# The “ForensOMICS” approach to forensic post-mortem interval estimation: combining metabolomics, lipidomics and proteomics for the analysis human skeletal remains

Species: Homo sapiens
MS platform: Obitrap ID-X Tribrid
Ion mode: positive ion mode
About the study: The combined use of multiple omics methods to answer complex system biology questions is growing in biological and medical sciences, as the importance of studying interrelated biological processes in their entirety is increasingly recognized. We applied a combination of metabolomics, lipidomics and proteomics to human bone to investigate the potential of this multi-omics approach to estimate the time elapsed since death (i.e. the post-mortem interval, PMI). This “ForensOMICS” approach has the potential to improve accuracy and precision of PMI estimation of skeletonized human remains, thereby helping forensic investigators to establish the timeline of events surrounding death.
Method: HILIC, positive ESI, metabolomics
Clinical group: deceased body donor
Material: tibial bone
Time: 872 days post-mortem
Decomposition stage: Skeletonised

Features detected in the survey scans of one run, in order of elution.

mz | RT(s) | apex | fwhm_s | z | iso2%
360.220 | 163 | 1.5e5 | 5 | - | -
236.164 | 163 | 1.2e5 | 4 | - | -
400.305 | 163 | 9.0e4 | 11 | - | -
264.131 | 163 | 7.6e4 | 4 | - | -
187.144 | 163 | 7.3e4 | 2 | - | -
170.117 | 163 | 6.9e4 | 4 | - | -
402.321 | 163 | 6.1e4 | 5 | - | -
115.050 | 163 | 6.0e4 | 3 | - | -
340.267 | 163 | 4.3e4 | 4 | - | -
264.195 | 163 | 4.3e5 | 5 | 1 | -
425.337 | 163 | 1.8e5 | 5 | - | -
182.190 | 163 | 1.7e5 | 4 | - | -
435.285 | 163 | 1.6e5 | 6 | - | -
960.593 | 163 | 1.1e5 | 5 | - | -
320.185 | 163 | 9.7e4 | 4 | - | -
288.195 | 164 | 9.8e4 | 3 | - | -
374.244 | 165 | 1.3e5 | 3 | - | -
292.190 | 165 | 8.2e4 | 4 | - | -
749.037 | 165 | 7.2e4 | 14 | - | -
305.222 | 165 | 7.1e4 | 3 | - | -
335.232 | 165 | 4.7e4 | 2 | - | -
436.305 | 165 | 4.2e4 | 5 | - | -
303.206 | 165 | 1.5e5 | 4 | - | -
520.362 | 165 | 1.4e5 | 7 | - | -
470.347 | 165 | 1.4e5 | 9 | - | -
428.300 | 165 | 8.8e4 | 7 | - | -
421.306 | 165 | 6.6e4 | 6 | - | -
170.969 | 165 | 6.3e4 | 3 | - | -
423.286 | 165 | 5.8e4 | 3 | - | -
864.037 | 165 | 5.8e4 | 4 | - | -
638.972 | 165 | 5.7e4 | 4 | - | -
771.050 | 165 | 5.6e4 | 9 | - | -
453.331 | 165 | 5.3e4 | 4 | - | -
210.112 | 165 | 4.5e4 | 3 | - | -
356.279 | 166 | 3.5e5 | 6 | 1 | -
497.358 | 166 | 2.4e5 | 6 | 1 | -
123.055 | 166 | 2.1e5 | 3 | - | -
426.321 | 166 | 2.0e5 | 6 | - | -
267.206 | 166 | 2.0e5 | 3 | - | -
276.195 | 166 | 8.5e4 | 6 | - | -
349.248 | 166 | 8.5e4 | 5 | - | -
212.118 | 166 | 8.5e4 | 2 | - | -
155.154 | 166 | 7.2e4 | 3 | - | -
150.127 | 166 | 7.1e4 | 5 | - | -
108.080 | 166 | 6.2e4 | 4 | - | -
651.455 | 166 | 6.2e4 | 8 | - | -
273.169 | 166 | 6.0e4 | 6 | - | -
330.165 | 166 | 5.6e4 | 2 | - | -
492.331 | 166 | 4.8e4 | 2 | - | -
366.227 | 166 | 4.0e5 | 5 | 1 | -
364.248 | 166 | 2.1e5 | 7 | 1 | -
224.128 | 166 | 1.7e5 | 4 | - | -
344.279 | 166 | 1.6e5 | 5 | - | -
607.428 | 166 | 1.2e5 | 5 | - | -
482.347 | 166 | 1.1e5 | 7 | - | -
158.117 | 166 | 9.4e4 | 4 | - | -
622.103 | 166 | 8.8e4 | 7 | - | -
369.275 | 166 | 8.1e4 | 16 | - | -
844.082 | 166 | 7.2e4 | 7 | - | -
121.966 | 166 | 6.5e4 | 24 | - | -
597.045 | 166 | 6.2e4 | 7 | - | -
382.279 | 166 | 6.0e4 | 21 | - | -
483.878 | 166 | 5.7e4 | 8 | - | -
611.721 | 166 | 5.3e4 | 4 | - | -
865.595 | 166 | 5.0e4 | 7 | - | -
458.347 | 166 | 4.6e4 | 3 | - | -
524.451 | 166 | 4.6e4 | 6 | - | -
568.477 | 166 | 4.5e4 | 14 | - | -
332.330 | 166 | 4.1e4 | 3 | - | -
377.326 | 166 | 3.6e4 | 7 | - | -
577.743 | 167 | 1.5e5 | 12 | - | -
356.243 | 167 | 5.0e4 | 4 | - | -
413.301 | 167 | 2.1e5 | 4 | - | -
196.096 | 167 | 1.6e5 | 4 | - | -
347.232 | 167 | 8.5e4 | 3 | - | -
129.102 | 168 | 1.4e5 | 4 | - | -
449.624 | 168 | 9.9e4 | 5 | - | -
259.165 | 168 | 8.9e4 | 6 | - | -
443.290 | 168 | 6.4e4 | 4 | - | -
240.195 | 168 | 4.9e4 | 3 | - | -
478.315 | 169 | 2.3e5 | 4 | - | -
270.242 | 169 | 7.5e4 | 8 | - | -
170.081 | 169 | 7.5e4 | 3 | - | -
255.159 | 169 | 7.3e4 | 11 | - | -
800.559 | 169 | 5.7e4 | 7 | - | -
291.179 | 169 | 5.5e4 | 6 | - | -
407.290 | 169 | 5.4e4 | 4 | - | -
227.175 | 169 | 3.9e5 | 4 | - | -
266.174 | 169 | 2.9e5 | 6 | - | -
173.459 | 169 | 2.4e5 | 3 | - | -
427.389 | 169 | 2.2e5 | 3 | - | -
206.138 | 169 | 2.1e5 | 4 | - | -
464.967 | 169 | 1.7e5 | 5 | - | -
227.138 | 169 | 1.3e5 | 6 | - | -
313.161 | 169 | 1.3e5 | 4 | - | -
267.178 | 169 | 9.9e4 | 3 | - | -
307.237 | 169 | 9.4e4 | 3 | - | -
298.237 | 169 | 9.3e4 | 14 | - | -
858.600 | 169 | 9.1e4 | 5 | - | -
167.106 | 169 | 9.1e4 | 6 | - | -
149.096 | 169 | 9.0e4 | 6 | - | -
622.439 | 169 | 7.4e4 | 6 | - | -
616.959 | 169 | 7.4e4 | 6 | - | -
199.107 | 169 | 7.3e4 | 7 | - | -
474.290 | 169 | 6.5e4 | 3 | - | -
290.207 | 169 | 6.3e4 | 3 | - | -
353.279 | 169 | 6.2e4 | 2 | - | -
467.384 | 169 | 6.1e4 | 4 | - | -
295.157 | 169 | 5.2e4 | 3 | - | -
656.530 | 169 | 5.0e4 | 8 | - | -
458.957 | 169 | 4.9e4 | 2 | - | -
907.560 | 169 | 4.7e4 | 8 | - | -
299.258 | 169 | 4.1e4 | 4 | - | -
280.096 | 169 | 4.0e4 | 5 | - | -
173.128 | 170 | 2.4e5 | 3 | - | -
449.958 | 170 | 6.3e4 | 5 | - | -
456.331 | 170 | 5.4e4 | 13 | - | -
386.326 | 170 | 4.6e4 | 5 | - | -
464.299 | 170 | 4.4e5 | 7 | 3 | -
291.206 | 170 | 3.2e5 | 3 | - | -
250.180 | 171 | 2.9e5 | 9 | - | -
376.248 | 171 | 1.4e5 | 5 | - | -
509.327 | 171 | 1.4e5 | 5 | - | -
337.248 | 171 | 1.3e5 | 5 | - | -
215.154 | 171 | 1.2e5 | 4 | - | -
410.171 | 171 | 1.2e5 | 5 | - | -
458.623 | 171 | 8.1e4 | 3 | - | -
488.307 | 171 | 8.1e4 | 3 | - | -
399.285 | 171 | 7.8e4 | 3 | - | -
467.347 | 171 | 7.3e4 | 5 | - | -
663.453 | 171 | 6.1e4 | 15 | - | -
371.254 | 171 | 5.8e4 | 5 | - | -
147.047 | 171 | 4.5e4 | 2 | - | -
298.185 | 171 | 4.4e4 | 3 | - | -
417.296 | 171 | 2.9e5 | 5 | 1 | -
138.055 | 172 | 1.4e5 | 4 | - | -
328.266 | 172 | 7.2e4 | 13 | - | -
442.352 | 172 | 4.8e4 | 3 | - | -
732.460 | 173 | 3.7e5 | 7 | - | -
325.248 | 173 | 3.0e5 | 3 | - | -
371.290 | 173 | 1.8e5 | 3 | - | -
327.263 | 173 | 1.8e5 | 5 | - | -
260.221 | 173 | 1.6e5 | 3 | - | -
386.290 | 173 | 1.6e5 | 6 | - | -
228.134 | 173 | 1.4e5 | 6 | - | -
439.316 | 173 | 1.1e5 | 5 | - | -
483.343 | 173 | 1.0e5 | 3 | - | -
295.237 | 173 | 8.2e4 | 3 | - | -
507.244 | 173 | 7.7e4 | 3 | - | -
152.107 | 173 | 7.6e4 | 2 | - | -
311.146 | 173 | 6.7e4 | 10 | - | -
457.327 | 173 | 5.8e4 | 10 | - | -
276.180 | 173 | 5.7e4 | 6 | - | -
405.274 | 173 | 5.4e4 | 3 | - | -
368.243 | 173 | 5.1e4 | 12 | - | -
641.538 | 173 | 4.7e4 | 5 | - | -
289.190 | 173 | 4.5e4 | 6 | - | -
377.280 | 173 | 4.3e4 | 5 | - | -
463.352 | 173 | 3.3e4 | 3 | - | -
253.190 | 173 | 1.6e5 | 5 | - | -
732.961 | 173 | 1.2e5 | 6 | - | -
258.206 | 173 | 9.2e4 | 3 | - | -
341.243 | 173 | 5.1e4 | 5 | - | -
583.743 | 173 | 4.0e4 | 5 | - | -
317.287 | 173 | 3.8e4 | 3 | - | -
173.459 | 174 | 2.8e5 | 3 | - | -
262.180 | 174 | 1.9e5 | 3 | - | -
287.232 | 174 | 1.6e5 | 3 | - | -
453.295 | 174 | 1.6e5 | 3 | - | -
473.299 | 174 | 1.3e5 | 6 | - | -
517.325 | 174 | 1.1e5 | 3 | - | -
549.061 | 174 | 1.1e5 | 6 | - | -
487.974 | 174 | 1.1e5 | 6 | - | -
511.828 | 174 | 1.1e5 | 4 | - | -
210.112 | 174 | 9.8e4 | 4 | - | -
298.162 | 174 | 9.4e4 | 7 | - | -
323.169 | 174 | 7.9e4 | 3 | - | -
636.779 | 174 | 7.3e4 | 13 | - | -
430.316 | 174 | 7.0e4 | 6 | - | -
512.415 | 174 | 6.9e4 | 13 | - | -
184.985 | 174 | 6.1e4 | 15 | - | -
180.101 | 174 | 5.8e4 | 3 | - | -
424.363 | 174 | 5.7e4 | 7 | - | -
251.000 | 174 | 5.1e4 | 17 | - | -
274.273 | 174 | 4.9e4 | 11 | - | -
500.357 | 174 | 3.5e5 | 6 | 1 | -
172.096 | 174 | 1.6e5 | 4 | - | -
219.174 | 174 | 6.0e4 | 6 | - | -
423.275 | 174 | 5.2e4 | 10 | - | -
253.079 | 175 | 4.2e5 | 3 | - | -
231.097 | 175 | 4.1e5 | 4 | - | -
582.705 | 175 | 2.0e5 | 5 | - | -
300.253 | 175 | 1.8e5 | 3 | - | -
208.133 | 175 | 1.0e5 | 5 | - | -
349.183 | 175 | 6.0e4 | 7 | - | -
393.210 | 175 | 5.7e4 | 5 | - | -
901.623 | 175 | 5.5e4 | 6 | 2 | -
305.157 | 175 | 4.9e4 | 5 | - | -
653.413 | 175 | 4.8e4 | 11 | - | -
486.379 | 175 | 4.8e4 | 3 | - | -
